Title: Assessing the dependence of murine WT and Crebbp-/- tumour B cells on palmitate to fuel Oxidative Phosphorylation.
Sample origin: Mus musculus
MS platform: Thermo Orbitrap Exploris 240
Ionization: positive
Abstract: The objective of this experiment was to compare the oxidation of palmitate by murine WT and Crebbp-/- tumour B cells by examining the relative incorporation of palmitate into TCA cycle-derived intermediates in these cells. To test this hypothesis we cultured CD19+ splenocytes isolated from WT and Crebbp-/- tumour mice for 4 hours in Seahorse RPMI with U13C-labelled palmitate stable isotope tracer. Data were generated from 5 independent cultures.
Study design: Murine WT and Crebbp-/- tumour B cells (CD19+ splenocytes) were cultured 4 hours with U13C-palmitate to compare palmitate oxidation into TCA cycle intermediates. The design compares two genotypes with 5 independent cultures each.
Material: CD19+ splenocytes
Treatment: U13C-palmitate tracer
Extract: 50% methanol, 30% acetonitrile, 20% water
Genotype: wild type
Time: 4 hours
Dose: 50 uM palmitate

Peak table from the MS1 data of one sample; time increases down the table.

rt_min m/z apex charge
7.72 511.733 6.2e4 -
7.72 166.975 6.1e4 -
7.72 128.954 5.6e4 -
7.72 340.619 4.2e4 -
7.73 148.080 7.2e5 -
7.73 212.034 6.3e4 -
7.75 147.072 1.6e5 -
7.75 206.102 7.5e4 -
7.75 434.039 6.9e4 -
7.77 461.139 1.4e5 -
7.77 188.092 8.6e4 -
7.77 445.667 5.1e4 -
7.77 380.134 4.2e4 -
7.78 656.253 2.9e5 1
7.78 666.133 9.9e4 -
7.78 591.235 6.9e4 -
7.78 505.161 4.9e4 -
7.80 194.084 9.1e5 -
7.80 191.040 4.1e5 -
7.80 189.123 1.9e5 -
7.80 225.054 1.4e5 -
7.80 152.032 1.1e5 -
7.80 147.081 1.1e5 -
7.80 423.647 1.0e5 -
7.80 226.050 9.7e4 -
7.80 171.076 8.8e4 -
7.80 147.101 6.3e4 -
7.80 396.111 5.3e4 -
7.80 213.022 4.4e4 -
7.80 242.158 4.3e4 -
7.80 185.117 4.2e4 -
7.81 402.128 3.3e5 1
7.81 380.146 2.9e5 1
7.81 152.093 2.2e5 -
7.81 315.128 1.6e5 -
7.81 151.048 1.1e5 -
7.81 337.110 6.3e4 -
7.81 550.709 5.4e4 -
7.81 502.728 5.2e4 -
7.81 340.154 4.9e4 -
7.81 195.123 4.8e4 -
7.83 101.071 4.5e5 -
7.83 185.032 1.8e5 -
7.83 235.077 5.4e4 -
7.83 331.093 4.8e4 -
7.83 286.238 4.3e4 -
7.84 151.090 1.4e5 -
7.84 293.146 9.9e4 -
7.84 132.102 9.5e4 -
7.84 416.028 8.1e4 -
7.84 223.116 5.1e4 -
7.84 131.047 4.6e4 -
7.84 229.118 4.2e4 -
7.84 100.039 4.1e4 -
7.86 118.086 7.0e5 -
7.86 146.092 1.2e5 -
7.86 317.077 5.5e4 -
7.86 167.107 4.8e4 -
7.86 323.094 4.6e4 -
7.86 158.154 4.3e4 -
7.88 301.112 6.0e4 -
7.88 192.999 4.6e4 -
7.88 345.076 4.1e4 -
7.89 155.043 5.6e5 -
7.89 303.061 5.7e4 -
7.89 382.096 4.9e4 -
7.91 177.025 4.0e5 -
7.91 147.092 3.3e5 -
7.91 344.149 3.1e5 1
7.91 87.055 2.8e5 -
7.91 388.113 2.2e5 -
7.91 581.140 1.3e5 -
7.91 349.067 6.4e4 -
7.91 366.131 6.2e4 -
7.91 856.141 5.6e4 -
7.91 88.039 4.8e4 -
7.92 370.052 4.1e5 1
7.92 116.034 7.7e4 -
7.92 448.030 6.5e4 -
7.92 392.034 5.6e4 -
7.92 171.017 4.6e4 -
7.94 105.074 4.4e5 -
7.94 637.136 4.2e5 1
7.94 151.070 3.7e5 -
7.94 426.048 2.2e5 -
7.94 106.077 9.4e4 -
7.94 541.148 7.8e4 -
7.94 261.144 4.9e4 -
7.95 194.085 1.0e6 -
7.95 150.067 8.4e5 -
7.95 152.047 1.2e5 -
7.95 283.165 5.5e4 -
7.95 226.159 5.4e4 -
7.95 188.128 4.1e4 -
7.97 184.073 8.6e5 -
7.97 87.044 6.5e5 -
7.97 104.068 8.7e4 -
7.97 212.111 6.5e4 -
7.98 223.144 1.9e5 -
7.98 266.233 4.8e4 -
